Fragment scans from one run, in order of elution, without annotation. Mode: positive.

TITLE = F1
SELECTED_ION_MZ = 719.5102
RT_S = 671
117.0954	2384
175.1363	1682
389.2538	1334
431.2839	1377
433.2788	1592
438.2921	1521
447.2932	1733
460.3018	1562
467.3095	1494
491.3211	1447
505.3354	1271
563.3755	1687
621.4183	1481
665.4457	1407
679.4581	1689
701.4835	1846
701.8167	2240
716.1544	6768
716.4905	10000
716.8257	6416
717.1602	3865
717.4944	1534

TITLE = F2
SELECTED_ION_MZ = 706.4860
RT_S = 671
380.2489	603
389.2535	754
409.2692	945
438.2903	905
447.2940	911
467.3117	1011
467.8140	595
496.3303	811
505.3333	719
525.3538	739
563.3765	726
621.4196	822
679.4605	908
686.8043	4055
687.1380	4297
687.4735	2415
687.8096	1085
702.8165	1117
703.1478	577
703.2252	756
703.4795	965
706.4857	10000

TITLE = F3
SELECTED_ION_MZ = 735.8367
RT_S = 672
117.0949	399
389.2532	324
395.2547	319
409.2696	397
419.2646	344
424.2735	387
438.2914	435
447.2936	429
453.2955	513
467.3105	399
477.3040	325
482.3157	482
496.3333	335
505.3349	388
511.3398	423
540.3561	335
563.3793	336
621.4204	385
651.4308	319
679.4620	377
709.4719	412
735.8381	10000

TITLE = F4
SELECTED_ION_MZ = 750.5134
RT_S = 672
117.0954	526
175.1371	365
380.2499	368
388.2455	307
389.2515	380
409.2694	453
417.2676	429
438.2900	528
446.2880	496
447.2938	620
467.3105	374
475.3086	506
496.3337	380
504.3301	456
505.3356	428
533.3512	384
562.3713	330
563.3788	316
621.4185	409
679.4624	435
737.5048	433
750.5135	10000

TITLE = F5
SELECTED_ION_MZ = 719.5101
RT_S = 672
117.0946	3494
175.1366	3081
389.2543	2778
402.2618	2361
409.2688	2349
431.2814	3179
433.2796	2896
438.2912	2747
447.2971	3257
460.3047	2686
467.3091	2805
489.3215	2455
491.3202	2510
505.3362	3076
607.4024	2349
621.4207	2479
665.4470	2671
679.4604	3376
716.1574	6860
716.4903	10000
716.8253	6938
717.1586	3245

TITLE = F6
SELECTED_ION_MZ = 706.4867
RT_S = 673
117.0945	496
175.1373	536
380.2480	674
389.2543	826
409.2700	933
438.2902	881
447.2943	919
467.3110	853
467.8124	509
496.3312	782
505.3372	856
525.3535	684
563.3789	716
621.4205	791
679.4622	819
686.8043	2749
687.1397	2961
687.4738	1831
687.8089	709
702.8161	631
703.2265	536
706.4868	10000

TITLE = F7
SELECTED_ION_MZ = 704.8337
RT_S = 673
117.0951	533
175.1369	533
380.2495	501
389.2540	624
409.2698	552
438.2910	673
447.2953	773
467.3118	706
496.3314	591
505.3348	761
563.3794	675
621.4209	691
679.4613	861
686.8057	1617
687.1404	1307
687.4730	642
701.4803	6196
701.8151	10000
702.1498	6191
702.4847	3235
702.8173	1209
703.2252	501

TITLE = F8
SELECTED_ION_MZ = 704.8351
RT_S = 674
117.0948	872
175.1365	659
389.2533	795
409.2685	924
438.2896	882
447.2939	1099
467.3120	931
496.3319	877
505.3363	865
525.3544	627
563.3790	876
621.4188	994
679.4615	1002
686.8052	1733
687.1392	1394
687.4758	924
701.4809	6704
701.8149	10000
702.1491	6475
702.4844	3359
702.8185	1277
703.2266	616

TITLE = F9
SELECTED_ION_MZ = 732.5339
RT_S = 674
117.0954	9409
175.1371	6768
389.2527	6567
395.2550	6929
409.2698	6709
419.2627	6870
424.2768	9126
438.2904	7349
447.2961	8511
453.2954	10000
467.3122	7852
482.3165	7124
505.3382	6001
511.3376	6851
540.3582	6133
563.3759	5918
621.4184	7383
651.4304	6289
679.4622	7500
706.4858	9727
706.8185	8691
709.4720	7686

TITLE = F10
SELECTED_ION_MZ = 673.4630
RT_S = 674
87.0491	4873
99.0848	2991
108.0902	3352
115.0786	5000
117.0952	10000
157.1267	4702
175.1365	5845
233.1784	6440
389.2536	3325
447.2942	5269
460.3047	2559
505.3324	6309
548.3590	2406
563.3751	4927
621.4190	4910
669.9504	5723
670.2050	8594
670.4528	9541
670.7044	4749
670.9456	4946
671.1982	3838
671.4442	4207

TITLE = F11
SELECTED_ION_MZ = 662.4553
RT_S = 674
87.0480	3318
99.0843	3984
115.0792	2913
117.0946	7598
133.0895	2935
175.1355	3171
389.2459	3938
409.2714	3318
438.2931	4854
439.2866	3340
446.2874	3037
447.2898	3228
467.3042	4119
497.3251	4153
505.3378	3013
526.3438	3894
606.3956	2947
659.4402	2969
659.9401	7583
660.1912	10000
660.4439	8091
660.6928	3701

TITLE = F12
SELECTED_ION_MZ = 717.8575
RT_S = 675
117.0954	10000
175.1369	6323
375.2378	6385
389.2537	6197
402.2618	8261
409.2700	8022
431.2822	8677
433.2781	8255
438.2910	9800
447.2942	9196
460.3040	10000
467.3121	9168
489.3234	8991
491.3210	6779
496.3319	6499
505.3356	7052
518.3447	6112
547.3657	5946
563.3788	6157
621.4218	6973
679.4608	7241
716.1569	8848

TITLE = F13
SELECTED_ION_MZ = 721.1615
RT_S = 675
117.0948	466
175.1378	341
373.2407	306
389.2520	422
402.2625	395
409.2690	472
431.2820	505
433.2783	403
438.2897	522
447.2949	413
460.3041	486
467.3115	429
489.3234	484
491.3204	374
496.3318	381
505.3364	390
518.3460	368
563.3784	319
621.4189	387
665.4445	388
679.4613	459
721.1627	10000

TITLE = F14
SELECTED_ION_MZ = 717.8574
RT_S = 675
117.0949	8408
175.1364	7500
373.2408	5605
389.2537	6792
402.2619	7695
409.2712	6548
431.2823	9385
433.2792	6714
438.2888	8467
447.2946	8345
460.3039	10000
467.3120	7974
489.3239	8706
491.3206	6646
496.3307	7783
505.3352	7495
518.3448	7246
525.3530	5571
563.3783	5991
621.4185	7104
665.4454	5879
679.4628	8086

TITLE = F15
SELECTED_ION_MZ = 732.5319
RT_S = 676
117.0947	4458
157.1252	3296
175.1371	4109
395.2540	3516
409.2684	3374
419.2662	3423
424.2759	3853
438.2905	3335
447.2941	4109
453.2968	4714
467.3108	3865
482.3169	4023
496.3320	3711
511.3387	3723
540.3589	3799
563.3757	3345
621.4205	3511
651.4316	3623
679.4601	4248
706.1535	5664
706.4867	10000
706.8218	6763

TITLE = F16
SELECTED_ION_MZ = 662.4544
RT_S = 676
89.0637	3362
115.0786	3252
117.0942	3618
157.1250	3218
175.1386	4617
177.1172	3108
389.2489	3318
417.2706	2908
438.2889	3530
439.2826	2842
447.2930	4194
453.2972	3462
490.3107	3108
504.3314	3308
533.3515	2751
555.3665	3618
607.3848	2842
621.4163	4041
659.6924	2942
659.9340	5273
660.1902	10000
660.4409	5317

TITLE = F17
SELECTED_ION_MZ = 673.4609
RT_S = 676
108.0909	2274
115.0781	2610
117.0957	6777
157.1270	2355
175.1350	3552
186.1286	2659
233.1790	2954
389.2543	2937
409.2714	2898
447.2919	2881
467.3130	2673
496.3357	2498
505.3373	4580
563.3771	4668
621.4191	3423
669.9503	6226
670.2080	7217
670.4567	10000
670.7022	4126
670.9556	5195
671.2049	3750
671.4405	2505

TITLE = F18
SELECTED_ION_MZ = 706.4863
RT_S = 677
117.0950	476
175.1366	395
186.1272	349
380.2484	584
389.2522	596
409.2694	790
438.2909	890
438.7914	343
447.2941	822
467.3098	872
467.8133	400
496.3329	767
496.8340	383
505.3357	685
525.3533	618
554.3744	406
563.3765	588
621.4191	609
679.4610	818
686.8047	678
687.1393	570
706.4860	10000

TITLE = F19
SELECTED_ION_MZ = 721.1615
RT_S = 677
117.0950	461
380.2484	291
389.2532	296
402.2622	416
409.2703	392
431.2822	458
433.2800	383
438.2909	455
447.2940	417
460.3021	462
467.3122	427
489.3232	503
491.3209	327
496.3315	347
505.3362	375
518.3461	400
547.3648	310
563.3781	337
621.4181	364
665.4456	300
679.4614	401
721.1622	10000

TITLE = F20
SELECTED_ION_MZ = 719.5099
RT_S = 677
117.0952	10000
175.1366	7358
389.2541	6113
402.2613	8110
409.2684	7578
431.2815	8574
433.2793	6938
438.2899	6987
447.2941	8984
460.3020	9526
467.3120	7900
489.3239	8418
491.3204	7134
496.3313	7192
505.3356	7158
518.3450	6968
547.3655	5649
563.3759	6982
607.4045	7153
621.4180	7666
665.4415	6807
679.4622	8286

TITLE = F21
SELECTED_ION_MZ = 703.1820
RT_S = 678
117.0951	4213
175.1362	3237
351.2287	2229
380.2495	4490
389.2525	4907
409.2697	5855
438.2892	6337
438.7935	2935
447.2951	6847
467.3111	6107
467.8122	2788
496.3320	5025
496.8331	2307
505.3347	5566
525.3530	3902
525.8539	2539
554.3743	2584
563.3765	4170
621.4200	5460
679.4617	5557
680.4644	2211
701.4815	10000

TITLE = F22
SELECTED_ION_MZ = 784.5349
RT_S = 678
99.0846	347
117.0947	558
157.1254	409
175.1371	561
233.1776	374
409.2695	392
410.2608	345
438.2882	439
439.2827	404
447.2939	492
467.3078	372
468.3038	533
497.3242	402
505.3352	312
526.3428	485
563.3752	298
584.3853	347
621.4191	381
679.4601	372
735.5037	345
739.4811	330
784.5364	10000

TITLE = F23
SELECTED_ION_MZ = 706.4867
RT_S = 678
117.0952	459
175.1365	338
380.2490	518
389.2529	615
409.2701	704
409.7718	307
438.2906	870
438.7926	389
447.2951	857
467.3118	851
467.8144	377
496.3327	661
496.8351	386
505.3360	672
525.3527	533
554.3744	364
563.3790	637
621.4194	654
679.4622	782
680.4645	307
687.1411	356
706.4872	10000

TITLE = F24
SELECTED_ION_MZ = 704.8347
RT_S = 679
117.0947	5322
175.1372	4912
380.2494	4875
389.2538	6470
409.2703	6982
438.2904	7812
438.7924	3821
447.2959	8433
467.3115	7114
467.8125	4141
496.3316	6211
505.3357	7578
525.3534	5327
525.8547	3208
554.3735	3699
563.3783	7075
621.4194	8340
679.4620	8760
701.4810	5850
701.8155	10000
702.1497	5479
702.4847	3203

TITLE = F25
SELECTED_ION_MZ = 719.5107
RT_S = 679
117.0948	10000
175.1366	7949
389.2528	5615
402.2616	5850
409.2690	6914
431.2842	7637
433.2800	6602
438.2911	6973
447.2951	8726
460.3034	8877
467.3115	7222
489.3247	7876
491.3213	7461
496.3320	6729
505.3342	7075
518.3458	5762
549.3620	5601
563.3792	7690
607.4030	5664
621.4204	7622
665.4460	6538
679.4613	8335

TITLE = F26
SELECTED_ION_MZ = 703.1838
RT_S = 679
117.0945	5952
175.1369	4800
186.1280	3745
380.2488	6274
389.2536	7759
409.2696	8940
438.2903	9995
438.7923	4268
447.2948	10000
467.3116	8130
467.8135	4290
496.3333	8428
496.8341	3982
505.3368	8442
525.3528	5991
525.8541	3640
554.3732	4507
563.3781	7056
621.4181	7363
679.4620	9766
680.4652	3438
701.4822	7339

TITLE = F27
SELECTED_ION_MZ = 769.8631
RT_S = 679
99.0846	335
117.0950	501
175.1371	330
388.2467	338
405.2469	330
409.2693	362
417.2669	417
438.2893	401
446.2877	480
447.2952	362
475.3076	479
496.3314	395
504.3293	471
505.3343	342
533.3514	366
562.3727	334
563.3793	311
621.4185	330
679.4592	309
721.1663	437
737.5031	416
769.8616	10000

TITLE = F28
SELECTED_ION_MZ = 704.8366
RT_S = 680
117.0950	5811
175.1367	4888
233.1783	3176
380.2492	5142
389.2550	6899
409.2719	7603
438.2911	8052
438.7933	4197
447.2958	9429
467.3127	8701
467.8143	3933
496.3336	7549
496.8351	3757
505.3373	8721
525.3540	5757
554.3770	4053
563.3795	7485
621.4205	8169
679.4622	10000
701.4816	3469
701.8165	4656
702.1519	3296

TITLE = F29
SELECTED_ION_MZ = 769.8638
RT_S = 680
99.0847	328
117.0948	548
157.1259	357
175.1382	445
389.2542	364
409.2716	348
417.2690	370
438.2902	392
446.2906	427
447.2962	333
467.3128	409
475.3093	433
504.3308	414
505.3363	360
533.3494	354
563.3798	316
621.4194	316
679.4612	356
721.4993	315
737.5063	428
753.5000	331
769.8635	10000

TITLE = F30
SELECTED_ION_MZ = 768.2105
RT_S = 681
99.0850	4272
117.0953	7700
157.1271	5405
175.1360	5815
233.1790	4272
446.2880	4580
447.2963	5815
467.3110	4629
475.3106	4736
496.3342	4529
504.3318	4856
505.3353	5024
533.3514	4541
562.3722	3882
621.4182	4045
679.4658	4043
721.1630	4529
737.5048	3967
764.8569	8032
765.1923	10000
765.5258	7983
765.8607	4092

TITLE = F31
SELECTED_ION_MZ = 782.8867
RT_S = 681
99.0843	5596
117.0956	10000
157.1265	7319
175.1376	6577
233.1774	5107
409.2695	5088
438.2914	5273
439.2787	6763
447.2943	6055
467.3141	4990
468.3036	7061
496.3347	5547
497.3252	6938
505.3362	5093
526.3455	5371
555.3677	7178
563.3799	5977
584.3887	5317
621.4188	6157
679.4642	5776
737.5046	6514
739.4808	5112

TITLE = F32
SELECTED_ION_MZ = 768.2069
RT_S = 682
117.0951	10000
157.1264	7109
175.1359	6812
409.2702	5352
417.2695	5801
438.2909	5479
446.2881	6636
447.2937	6245
467.3099	6367
475.3088	6196
496.3316	5342
505.3368	6025
533.3500	5503
563.3792	5767
621.4184	5469
679.4585	5732
695.4557	5303
737.5013	5947
753.4988	5215
764.8547	7300
765.1855	8335
765.5242	5581

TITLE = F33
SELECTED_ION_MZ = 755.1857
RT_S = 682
117.0954	563
175.1353	391
409.2704	454
419.2656	407
424.2753	507
438.2905	417
447.2951	463
453.2984	530
467.3106	491
482.3185	612
496.3327	436
511.3409	443
679.4608	434
706.1535	550
706.4851	843
706.8193	462
709.4718	400
735.5034	573
735.8373	524
736.1712	433
737.5023	453
755.1857	10000

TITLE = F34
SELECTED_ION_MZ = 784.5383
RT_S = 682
99.0848	306
117.0952	605
157.1251	334
175.1367	341
389.2547	311
409.2710	499
438.2901	436
439.2766	439
447.2925	437
467.3107	448
468.3008	427
496.3344	291
497.3250	408
526.3442	358
555.3648	383
563.3779	348
584.3851	331
613.4056	285
679.4625	380
737.4990	374
739.4839	296
784.5367	10000

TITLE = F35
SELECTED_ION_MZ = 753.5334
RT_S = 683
117.0949	2383
175.1368	2330
389.2542	1768
419.2644	1957
424.2754	1969
438.2916	2170
447.2957	2021
453.2974	2404
467.3105	2104
505.3380	2134
511.3361	2542
621.4205	1924
706.1532	2812
706.4891	4021
706.8215	2395
735.5042	1796
737.5023	1936
750.1785	6030
750.5136	10000
750.8492	6782
751.1852	2527
751.5178	1747

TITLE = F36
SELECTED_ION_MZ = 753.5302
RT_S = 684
117.0945	4141
175.1361	2576
380.2483	2549
409.2680	3042
419.2626	2839
424.2741	3472
438.2874	2686
447.2932	3064
453.2925	3103
467.3077	2498
482.3145	3589
505.3329	2463
679.4609	3025
706.1507	4736
706.4868	5366
706.8156	2693
709.4683	2727
737.5005	3667
750.1760	5786
750.5123	10000
750.8443	6899
751.1790	3474

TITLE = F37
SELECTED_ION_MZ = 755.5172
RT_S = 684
117.0944	552
157.1250	468
380.2485	445
409.2692	497
424.2736	587
438.2910	606
447.2908	576
453.2903	709
467.3101	588
482.3132	578
496.3311	631
505.3320	514
511.3354	514
540.3582	545
621.4147	487
679.4584	478
706.4857	739
706.8178	530
709.4662	431
735.8316	575
737.4982	500
755.5164	10000

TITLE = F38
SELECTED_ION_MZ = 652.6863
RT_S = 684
99.0841	342
117.0954	584
133.0898	374
157.1252	354
175.1365	488
313.2011	403
409.2682	578
431.2819	486
438.2904	567
447.2883	411
467.3119	539
489.3174	379
496.3241	540
505.3306	402
525.3571	500
525.8513	366
526.3456	356
547.3598	364
554.3696	337
563.3711	504
583.3957	449
652.6864	10000

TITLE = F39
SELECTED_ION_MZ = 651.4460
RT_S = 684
117.0939	5576
175.1359	6733
380.2490	5972
389.2489	6226
395.2534	5889
424.2754	8057
438.2857	7549
447.2810	8618
460.3080	6143
467.3117	9575
467.8156	5493
496.3356	6255
505.3219	8564
525.3540	6309
547.3564	5547
583.3933	5410
583.8976	7153
612.4126	6899
648.4191	8984
648.9238	5435
649.4316	6196
651.4365	10000

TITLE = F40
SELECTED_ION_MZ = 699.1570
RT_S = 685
99.0845	3513
117.0944	7646
157.1250	3176
175.1363	4875
233.1775	4495
313.2008	3005
351.2255	2729
380.2472	4622
389.2524	8115
409.2676	7754
438.2899	9448
438.7905	2878
447.2939	10000
467.3098	7935
467.8103	2913
496.3300	6675
505.3333	9551
525.3527	5283
554.3715	3521
563.3773	7915
621.4177	8325
679.4597	7954

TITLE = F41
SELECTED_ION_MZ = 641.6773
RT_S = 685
133.0879	336
157.1228	334
175.1349	497
389.2510	465
409.2678	473
418.2573	475
438.2917	697
453.2926	400
460.2972	477
467.3066	634
496.3207	360
518.3356	443
519.3474	336
525.3462	593
534.3400	395
554.8829	438
564.3643	336
583.3928	469
583.9005	339
607.4039	347
639.3849	538
641.6793	10000

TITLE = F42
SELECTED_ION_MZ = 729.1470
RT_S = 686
706.1502	6187
706.4854	6694
706.8183	4634
707.1540	2507
707.4841	1013
725.4962	6040
725.8321	10000
726.1658	7358
726.4992	3752
726.8354	1613
727.1661	536
727.4860	317

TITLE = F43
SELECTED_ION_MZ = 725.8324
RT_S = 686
117.0945	654
380.2473	700
389.2526	796
409.2682	681
438.2908	1134
447.2915	905
467.3097	1083
496.3295	943
505.3351	851
525.3517	650
554.3734	617
563.3745	698
621.4168	898
679.4594	780
706.1508	6825
706.4833	6907
706.8195	3791
707.1521	1865
722.1644	2070
722.2317	676
722.4912	1285
725.8315	10000

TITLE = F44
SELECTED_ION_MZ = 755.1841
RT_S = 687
117.0947	517
389.2533	324
395.2528	385
409.2692	391
419.2624	332
424.2745	411
438.2912	360
447.2944	427
453.2934	508
467.3110	490
477.3045	313
482.3144	478
496.3330	345
505.3351	325
511.3382	404
540.3560	390
621.4177	356
679.4617	365
706.1526	357
706.4842	371
737.5026	416
755.1838	10000

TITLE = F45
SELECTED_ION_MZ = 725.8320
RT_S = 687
117.0948	602
380.2477	823
389.2526	637
409.2686	881
438.2900	987
438.7920	512
447.2936	847
467.3085	978
467.8143	565
496.3312	951
505.3326	751
525.3526	609
563.3746	707
621.4174	718
679.4617	803
706.1498	5093
706.4846	5181
706.8210	3032
707.1570	1547
722.1628	1541
722.4932	1078
725.8325	10000

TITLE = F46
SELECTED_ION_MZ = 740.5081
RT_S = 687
117.0949	548
175.1359	355
389.2510	382
402.2592	345
409.2695	465
431.2820	446
438.2894	488
447.2939	581
460.3014	459
467.3098	555
489.3214	504
489.8234	371
491.3200	350
496.3305	348
518.3424	385
621.4193	350
679.4607	437
720.8274	997
721.1594	1196
721.4937	715
737.5021	526
740.5084	10000

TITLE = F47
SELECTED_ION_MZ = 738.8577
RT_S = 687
117.0952	1705
175.1368	1405
389.2543	1193
409.2703	1151
431.2835	1531
433.2785	1285
438.2912	1366
447.2936	1709
460.3020	1586
467.3102	1583
489.3253	1248
505.3351	1404
563.3760	1229
679.4596	1147
720.8282	2490
721.1609	2467
723.4874	1189
735.4997	6606
735.8350	10000
736.1698	5645
736.5019	4080
736.8418	1388

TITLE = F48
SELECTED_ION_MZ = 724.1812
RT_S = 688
389.2519	314
409.2694	327
438.2890	424
447.2944	383
467.3105	428
496.3321	311
505.3349	346
563.3734	307
621.4212	301
679.4606	346
706.1519	1423
706.4862	1440
706.8196	710
720.8269	6709
721.1610	10000
721.4951	6558
721.8297	3313
722.1639	1190
722.2263	317
722.4916	674

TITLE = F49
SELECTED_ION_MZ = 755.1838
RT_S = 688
117.0951	437
389.2532	312
395.2523	327
409.2698	346
419.2646	300
424.2725	412
438.2907	381
447.2941	433
453.2952	504
467.3098	395
482.3158	483
496.3322	297
505.3339	349
511.3401	387
540.3558	313
569.3795	307
621.4186	341
679.4614	366
706.4865	356
709.4689	306
737.5020	446
755.1838	10000

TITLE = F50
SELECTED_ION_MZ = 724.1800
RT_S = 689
117.0942	359
389.2523	352
409.2698	420
438.2891	496
447.2948	570
467.3106	501
496.3302	447
505.3338	388
563.3759	417
621.4183	396
679.4612	539
706.1514	1559
706.4838	1560
706.8209	742
720.8270	6450
721.1617	10000
721.4951	6108
721.8296	3325
722.1650	1105
722.2278	388
722.4917	682

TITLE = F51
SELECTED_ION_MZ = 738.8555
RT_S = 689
117.0948	4688
157.1256	2722
175.1356	2969
402.2619	2571
409.2702	3101
431.2834	3411
433.2779	2795
438.2905	3857
447.2928	3452
460.3030	3464
467.3092	3267
489.3241	3398
505.3365	2532
563.3749	2793
621.4189	2959
679.4584	3389
720.8311	3230
721.1650	3186
735.5007	9756
735.8354	10000
736.1721	8730
736.4973	5244

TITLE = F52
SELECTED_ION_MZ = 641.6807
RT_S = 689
117.0950	561
133.0898	382
349.1821	637
371.2449	350
380.2468	398
389.2460	459
409.2685	437
418.2581	352
438.2922	552
447.2895	684
496.3283	411
505.3174	461
525.3447	582
525.8584	339
534.3362	428
554.3754	465
563.3675	343
583.3944	393
605.4031	354
621.4102	448
639.3949	448
641.6797	10000

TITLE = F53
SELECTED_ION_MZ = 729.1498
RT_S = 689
706.1525	2585
706.4852	2593
706.8215	1788
707.1556	929
707.4876	468
725.4985	6196
725.8333	10000
726.1674	7861
726.5022	3857
726.8359	1458
727.1729	544

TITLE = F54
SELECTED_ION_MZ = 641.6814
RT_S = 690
117.0944	416
175.1385	367
177.1154	388
380.2459	361
389.2525	393
409.2713	398
438.2893	374
447.2943	520
460.3062	578
467.3110	724
467.8127	404
489.3250	416
496.3317	502
505.3233	536
525.3481	443
525.8541	421
554.3727	635
563.3651	509
581.3469	395
592.3809	458
621.4150	629
641.6826	10000

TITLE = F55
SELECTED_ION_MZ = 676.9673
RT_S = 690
99.0844	3560
115.0786	2917
117.0954	3905
233.1811	2819
417.2706	3243
438.2880	3660
447.2972	4223
468.3025	3066
496.3306	3134
504.3264	3451
525.3478	3164
526.3475	3252
548.3575	2729
562.3739	3778
584.3851	3579
620.4169	2898
621.4178	3025
674.4451	9248
674.7026	10000
674.9577	8277
675.4504	6692
676.9639	4055

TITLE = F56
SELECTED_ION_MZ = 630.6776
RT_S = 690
158.9686	352
226.9564	848
380.2514	269
409.2673	443
421.2456	294
431.2874	419
432.2716	326
447.2954	373
461.3023	292
467.3186	343
496.3399	429
496.8363	294
512.3228	287
525.3527	364
525.8497	415
548.3618	275
554.3766	318
563.3767	282
595.3647	268
621.4278	290
629.0951	268
630.6758	10000

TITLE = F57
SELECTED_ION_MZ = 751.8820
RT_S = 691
117.0951	5005
389.2531	4409
395.2510	4314
409.2694	4968
419.2637	3850
424.2751	4753
438.2883	4724
447.2941	5107
453.2971	6592
467.3109	4827
482.3159	4993
496.3344	4985
511.3386	4421
525.3522	4041
540.3600	3828
621.4186	4631
679.4615	4639
725.5005	5933
725.8343	10000
726.1697	8193
726.5027	4146
737.5027	4761

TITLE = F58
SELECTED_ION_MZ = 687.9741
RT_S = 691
99.0847	5025
115.0798	8209
117.0951	10000
157.1254	5093
175.1363	5510
389.2532	5412
447.2938	5294
453.2966	6281
490.3094	4220
496.3328	4490
505.3344	5427
518.3419	5059
525.3586	5662
563.3734	5093
621.4166	5007
667.4490	8238
670.4564	4504
679.4675	6580
685.4501	6968
685.7005	6398
685.9634	7439
686.4630	4875

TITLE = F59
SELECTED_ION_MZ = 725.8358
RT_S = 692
117.0950	534
380.2503	565
389.2540	642
409.2704	879
409.7722	422
438.2909	997
438.7926	458
447.2960	801
467.3122	856
467.8130	449
496.3338	693
496.8355	491
505.3377	678
525.3549	697
554.3743	387
563.3785	584
621.4189	666
679.4641	797
706.1540	1424
706.4895	1453
706.8214	785
725.8358	10000

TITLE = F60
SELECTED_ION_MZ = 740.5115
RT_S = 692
117.0956	376
389.2532	338
402.2606	366
409.2713	374
431.2829	465
433.2804	342
438.2912	439
438.7954	303
447.2962	413
460.3052	467
467.3131	442
489.3234	455
496.3332	413
505.3349	329
518.3470	320
547.3665	331
563.3777	376
665.4477	327
679.4630	309
723.4861	338
737.5023	512
740.5114	10000

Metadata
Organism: Mus musculus
Instrument: impact
Extract: 50% methanol
Infection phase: post
Treatment: Trypanosoma cruzi infection (CL+Luc)
Method: LC-MS C18 positive ESI, maXis Impact
Material: feces
Latitude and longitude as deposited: 32.84 N, 117.26 W
Health: Chagas disease (infected)
Time: day 21 post-infection
Tags: Chagas, fecal, Trypanosoma cruzi
Accession: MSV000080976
